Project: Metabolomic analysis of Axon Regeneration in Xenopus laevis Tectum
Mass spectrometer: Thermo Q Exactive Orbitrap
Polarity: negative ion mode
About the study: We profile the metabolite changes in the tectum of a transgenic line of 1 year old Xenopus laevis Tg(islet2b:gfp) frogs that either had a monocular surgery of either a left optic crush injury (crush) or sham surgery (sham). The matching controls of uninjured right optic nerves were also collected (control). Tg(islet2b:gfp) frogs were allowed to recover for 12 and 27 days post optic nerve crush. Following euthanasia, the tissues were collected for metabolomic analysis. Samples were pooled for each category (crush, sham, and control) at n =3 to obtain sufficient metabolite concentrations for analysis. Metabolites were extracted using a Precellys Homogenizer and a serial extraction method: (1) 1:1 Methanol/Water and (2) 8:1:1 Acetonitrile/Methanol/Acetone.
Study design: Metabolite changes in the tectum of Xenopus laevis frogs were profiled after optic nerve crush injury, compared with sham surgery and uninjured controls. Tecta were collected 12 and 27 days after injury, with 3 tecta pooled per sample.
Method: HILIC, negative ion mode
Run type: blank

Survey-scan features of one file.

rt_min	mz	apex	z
3.06	149.010	2.4e3	-
3.06	195.883	2.2e3	-
3.06	285.084	2.1e3	-
3.06	226.824	2.1e3	-
3.06	172.100	2.1e3	-
3.06	195.839	1.9e3	-
3.06	88.987	1.8e3	-
3.10	209.833	2.0e4	-
3.10	298.097	1.9e4	-
3.10	248.961	1.6e4	-
3.10	314.113	1.3e4	-
3.10	138.005	1.1e4	-
3.10	316.948	6.9e3	-
3.10	438.244	6.7e3	-
3.10	131.989	6.7e3	-
3.10	484.265	6.3e3	-
3.10	339.200	5.5e3	-
3.10	179.841	4.7e3	-
3.10	144.056	4.3e3	-
3.10	210.884	4.1e3	-
3.10	226.978	4.0e3	-
3.10	408.180	3.9e3	-
3.10	297.153	3.8e3	-
3.10	384.161	3.4e3	-
3.10	300.094	3.4e3	-
3.10	419.085	3.2e3	-
3.10	172.063	3.1e3	-
3.10	486.069	2.8e3	-
3.10	326.188	2.7e3	-
3.10	231.984	2.7e3	-
3.10	118.991	2.4e3	-
3.10	195.818	2.3e3	-
3.10	159.886	1.9e3	-
3.10	174.938	1.5e3	-
3.14	294.982	2.1e4	-
3.14	298.943	1.7e4	-
3.14	265.148	1.2e4	-
3.14	362.970	9.2e3	-
3.14	208.988	6.5e3	-
3.14	187.894	6.2e3	-
3.14	413.650	5.9e3	-
3.14	512.296	5.8e3	-
3.14	504.711	5.3e3	-
3.14	506.708	4.7e3	-
3.14	452.680	4.5e3	-
3.14	454.677	4.1e3	-
3.14	296.982	3.9e3	-
3.14	245.793	3.5e3	-
3.14	508.705	3.4e3	-
3.14	112.953	3.2e3	-
3.14	197.734	3.0e3	-
3.14	230.986	3.0e3	-
3.14	87.729	2.8e3	-
3.14	195.738	2.6e3	-
3.14	789.550	2.4e3	-
3.14	112.972	2.3e3	-
3.14	141.894	2.2e3	-
3.14	308.998	2.0e3	-
3.14	87.725	1.7e3	-
3.14	245.853	1.6e3	-
3.17	160.868	2.6e3	-
3.17	214.833	1.9e3	-
3.21	352.073	1.6e4	-
3.21	183.920	2.6e3	-
3.21	197.778	2.3e3	-
3.21	162.865	2.0e3	-
3.21	271.069	1.8e3	-
3.21	195.783	1.8e3	-
3.21	311.956	1.6e3	-
3.21	313.737	1.3e3	-
3.25	156.056	2.1e4	-
3.25	135.970	2.0e4	-
3.25	197.803	1.9e4	-
3.25	112.982	1.7e4	-
3.25	172.092	1.6e4	-
3.25	195.807	1.4e4	-
3.25	284.081	1.2e4	-
3.25	132.864	9.6e3	-
3.25	293.090	8.8e3	-
3.25	277.131	8.6e3	-
3.25	239.760	8.2e3	-
3.25	172.027	4.5e3	-
3.25	131.035	4.5e3	-
3.25	213.803	4.3e3	-
3.25	254.012	4.0e3	-
3.25	302.029	3.8e3	-
3.25	288.088	3.4e3	-
3.25	252.014	3.1e3	-
3.25	200.871	2.9e3	-
3.25	247.128	2.3e3	-
3.29	164.102	1.5e3	-
3.33	179.980	2.4e3	-
3.33	237.795	1.6e3	-
3.37	148.952	9.3e3	-
3.37	159.868	6.4e3	-
3.40	91.026	3.8e3	-
3.40	90.994	3.2e3	-
3.40	132.883	2.0e3	-
3.43	240.994	1.2e3	-
3.47	142.896	1.5e4	-
3.47	173.828	1.6e3	-
3.51	391.190	2.0e4	-
3.51	107.993	1.8e4	-
3.51	178.880	1.3e4	-
3.51	105.018	1.2e4	-
3.51	231.071	6.4e3	-
3.51	467.716	4.9e3	-
3.51	258.054	3.4e3	-
3.51	117.020	3.0e3	-
3.51	190.997	2.2e3	-
3.51	112.991	1.5e3	-
3.55	441.682	2.1e4	-
3.55	439.685	2.0e4	-
3.55	105.959	1.9e4	-
3.55	118.004	1.8e4	-
3.55	110.999	1.5e4	-
3.55	197.802	1.4e4	-
3.55	443.679	1.2e4	-
3.55	102.956	1.2e4	-
3.55	437.688	9.4e3	-
3.55	469.713	5.2e3	-
3.55	445.676	5.2e3	-
3.55	238.093	4.8e3	-
3.55	88.003	4.8e3	-
3.55	219.091	4.5e3	-
3.55	172.027	4.4e3	-
3.55	384.161	3.7e3	-
3.55	112.952	2.8e3	-
3.55	471.710	2.7e3	-
3.55	256.057	2.7e3	-
3.55	432.583	2.6e3	-
3.55	197.835	2.1e3	-
3.55	157.059	1.5e3	-
3.58	506.708	2.8e3	-
3.61	368.084	6.3e3	-
3.61	131.035	4.3e3	-
3.61	595.326	4.3e3	-
3.61	200.871	2.5e3	-
3.61	113.017	2.5e3	-
3.61	379.109	2.3e3	-
3.61	130.929	1.7e3	-
3.61	207.016	1.7e3	-
3.61	456.674	1.4e3	-
3.65	102.956	1.7e4	-
3.65	92.927	7.4e3	-
3.65	130.956	6.3e3	-
3.65	104.953	6.3e3	-
3.65	118.014	6.3e3	-
3.65	197.800	5.1e3	-
3.65	288.088	3.5e3	-
3.65	252.014	3.4e3	-
3.65	94.924	3.2e3	-
3.65	89.023	2.8e3	-
3.65	259.044	2.4e3	-
3.65	75.008	2.3e3	-
3.65	159.886	2.2e3	-
3.65	508.705	1.7e3	-
3.73	172.084	2.1e4	-
3.73	126.880	2.0e4	-
3.73	136.909	2.0e4	-
3.73	195.806	1.9e4	-
3.73	218.817	1.7e4	-
3.73	159.878	1.7e4	-
3.73	186.002	1.7e4	-
3.73	316.948	1.6e4	-
3.73	141.867	1.5e4	-
3.73	188.933	1.4e4	-
3.73	157.862	1.4e4	-
3.73	258.916	1.3e4	-
3.73	129.975	1.3e4	-
3.73	177.844	1.2e4	-
3.73	179.841	1.1e4	-
3.73	199.799	1.1e4	-
3.73	161.875	1.1e4	-
3.73	145.941	1.0e4	-
3.73	222.830	1.0e4	-
3.73	187.107	1.0e4	-
3.73	128.877	9.9e3	-
3.73	128.932	9.5e3	-
3.73	199.801	9.4e3	-
3.73	210.824	9.2e3	-
3.73	159.859	8.8e3	-
3.73	163.846	8.7e3	-
3.73	196.947	8.5e3	-
3.73	321.103	8.5e3	-
3.73	118.930	8.3e3	-
3.73	238.858	8.3e3	-
3.73	208.827	8.1e3	-
3.73	216.877	7.9e3	-
3.73	248.887	7.9e3	-
3.73	249.100	7.8e3	-
3.73	264.935	7.3e3	-
3.73	161.849	6.8e3	-
3.73	178.904	6.6e3	-
3.73	332.923	6.5e3	-
3.73	197.889	6.5e3	-
3.73	157.967	6.4e3	-
3.73	174.864	6.2e3	-
3.73	143.864	6.0e3	-
3.73	326.830	6.0e3	-
3.73	224.077	6.0e3	-
3.73	207.918	5.9e3	-
3.73	194.915	5.5e3	-
3.73	206.789	5.4e3	-
3.73	267.748	5.3e3	-
3.73	204.791	5.2e3	-
3.73	195.803	5.2e3	-
3.73	137.008	5.1e3	-
3.73	184.886	5.0e3	-
3.73	150.941	5.0e3	-
3.73	182.810	4.5e3	-
3.73	124.954	4.5e3	-
3.73	325.834	4.4e3	-
3.73	240.855	4.3e3	-
3.73	183.848	4.2e3	-
3.73	309.067	4.1e3	-
3.73	182.022	4.1e3	-
3.73	140.912	4.0e3	-
3.73	181.838	4.0e3	-
3.73	234.761	3.8e3	-
3.73	194.924	3.8e3	-
3.73	168.875	3.6e3	-
3.73	186.883	3.2e3	-
3.73	250.884	3.2e3	-
3.73	222.804	3.1e3	-
3.73	231.829	3.0e3	-
3.73	173.867	2.9e3	-
3.73	108.901	2.5e3	-
3.73	91.006	2.2e3	-
3.73	154.923	2.2e3	-
3.73	141.894	2.1e3	-
3.77	298.097	2.0e4	1
3.77	309.959	1.9e4	1
3.77	105.959	1.9e4	-
3.77	270.066	1.3e4	-
3.77	220.814	1.3e4	-
3.77	162.902	1.2e4	-
3.77	239.760	1.2e4	-
3.77	243.755	1.1e4	-
3.77	224.827	1.0e4	-
3.77	213.803	9.9e3	-
3.77	121.003	9.3e3	-
3.77	384.936	8.0e3	-
3.77	180.813	7.7e3	-
3.77	211.806	7.5e3	-
3.77	135.019	7.4e3	-
3.77	300.032	5.8e3	-
3.77	131.989	5.8e3	-
3.77	228.799	5.0e3	-
3.77	236.081	4.7e3	-
3.77	438.244	4.1e3	-
3.77	210.071	3.8e3	-
3.77	254.012	3.6e3	-
3.77	245.752	3.6e3	-
3.77	243.796	3.2e3	-
3.77	208.786	3.2e3	-
3.77	132.908	3.1e3	-
3.77	411.653	3.0e3	-
3.77	183.920	2.9e3	-
3.77	132.826	2.4e3	-
3.77	218.088	2.1e3	-
3.77	160.975	1.8e3	-
3.80	153.991	2.0e4	-
3.80	241.758	1.9e4	-
3.80	284.081	1.6e4	-
3.80	199.800	1.0e4	-
3.80	293.090	9.8e3	-
3.80	246.125	8.5e3	-
3.80	164.899	8.5e3	-
3.80	518.075	5.7e3	-
3.80	134.860	5.0e3	-
3.80	423.208	4.9e3	-
3.80	337.082	4.6e3	-
3.80	139.896	4.5e3	-
3.80	486.069	4.2e3	-
3.80	408.180	4.0e3	-
3.80	197.733	3.8e3	-
3.80	245.793	3.7e3	-
3.80	172.148	3.5e3	-
3.80	436.072	3.5e3	-
3.80	172.064	3.4e3	-
3.80	211.058	3.2e3	-
3.80	226.824	3.1e3	-
3.80	195.737	3.1e3	-
3.80	350.008	3.0e3	-
3.80	90.009	3.0e3	-
3.80	429.145	2.8e3	-
3.80	233.816	2.8e3	-
3.80	134.822	2.7e3	-
3.80	195.782	2.7e3	-
3.80	156.873	2.7e3	-
3.80	348.011	2.6e3	-
3.80	87.727	2.5e3	-
3.80	452.680	2.4e3	-
3.80	337.996	2.3e3	-
3.80	87.728	2.2e3	-
3.80	245.947	2.2e3	-
3.80	415.647	2.2e3	-
3.80	428.122	2.2e3	-
3.80	279.056	2.1e3	-
3.80	132.019	2.0e3	-
3.80	87.730	1.9e3	-
3.80	423.223	1.8e3	-
3.80	87.730	1.6e3	-
3.84	244.807	9.6e3	-
3.84	257.047	6.9e3	-
3.84	335.999	3.3e3	-
3.84	189.892	2.1e3	-
3.88	272.063	4.5e3	-
3.88	395.176	3.2e3	-
3.88	454.677	2.6e3	-
3.88	134.849	1.8e3	-
3.88	226.966	1.7e3	-
3.92	172.065	3.5e3	-
3.92	179.863	3.2e3	-
3.92	172.111	3.0e3	-
3.92	197.780	3.0e3	-
3.92	197.837	2.5e3	-
3.92	98.948	2.0e3	-
3.92	195.840	1.9e3	-
3.92	118.991	1.6e3	-
3.95	172.084	1.3e4	-
3.95	195.806	1.2e4	-
3.95	138.019	1.9e3	-
3.99	174.955	1.8e4	-
3.99	132.870	1.6e4	-
3.99	158.978	1.6e4	-
3.99	112.987	8.9e3	-
3.99	162.842	8.0e3	-
3.99	172.093	4.9e3	-
3.99	173.094	3.8e3	-
3.99	288.088	3.4e3	-
3.99	164.832	2.6e3	-
3.99	112.988	2.5e3	-
3.99	309.102	1.9e3	-
3.99	190.997	1.7e3	-
3.99	194.855	1.7e3	-
3.99	121.912	1.4e3	-
4.03	139.001	1.7e4	-
4.03	308.964	4.9e3	-
4.03	215.800	4.6e3	-
4.03	305.776	1.7e3	-
4.07	105.018	1.9e4	-
4.07	142.896	1.6e4	-
4.07	132.869	1.6e4	-
4.07	102.956	1.5e4	-
4.07	127.896	1.5e4	-
4.07	91.004	1.4e4	-
4.07	132.864	1.4e4	-
4.07	235.926	1.4e4	-
4.07	229.791	5.1e3	-
4.07	203.947	5.0e3	-
4.07	80.973	4.9e3	-
4.07	248.803	2.6e3	-
4.07	182.899	2.3e3	-
4.07	265.750	2.1e3	-
4.07	148.906	1.9e3	-
4.07	313.737	1.6e3	-
4.07	212.821	1.6e3	-
4.07	165.903	1.1e3	-
4.11	148.952	1.3e4	-
4.11	179.862	9.0e3	-
4.11	167.836	8.5e3	-
4.11	249.942	6.4e3	-
4.11	158.870	5.7e3	-
4.11	181.860	4.0e3	-
4.11	141.894	2.8e3	-
4.11	160.867	2.7e3	-
4.11	233.827	2.5e3	-
4.11	353.076	2.1e3	-
4.11	132.874	1.3e3	-
4.14	112.952	1.3e3	-
4.18	115.003	9.8e2	-
4.21	197.811	2.2e4	-
4.21	195.814	2.1e4	-
4.21	185.865	1.5e4	-
4.21	169.873	1.5e4	-
4.21	142.896	1.4e4	-
4.21	134.861	1.3e4	-
4.21	165.836	1.2e4	-
4.21	171.870	1.1e4	-
4.21	181.899	1.1e4	-
4.21	199.810	9.3e3	-
4.21	134.868	8.8e3	-
4.21	199.809	8.3e3	-
4.21	223.849	8.0e3	-
4.21	203.844	6.9e3	-
4.21	164.927	6.9e3	-
4.21	156.056	6.4e3	-
4.21	170.833	6.0e3	-
4.21	257.919	5.2e3	-
4.21	135.912	4.7e3	-
4.21	247.890	4.3e3	-
4.21	125.872	4.1e3	-
4.21	199.812	4.1e3	-
4.21	112.987	3.8e3	-
4.21	242.943	3.8e3	-
4.21	168.836	3.6e3	-
4.21	164.838	3.6e3	-
4.21	195.819	3.0e3	-
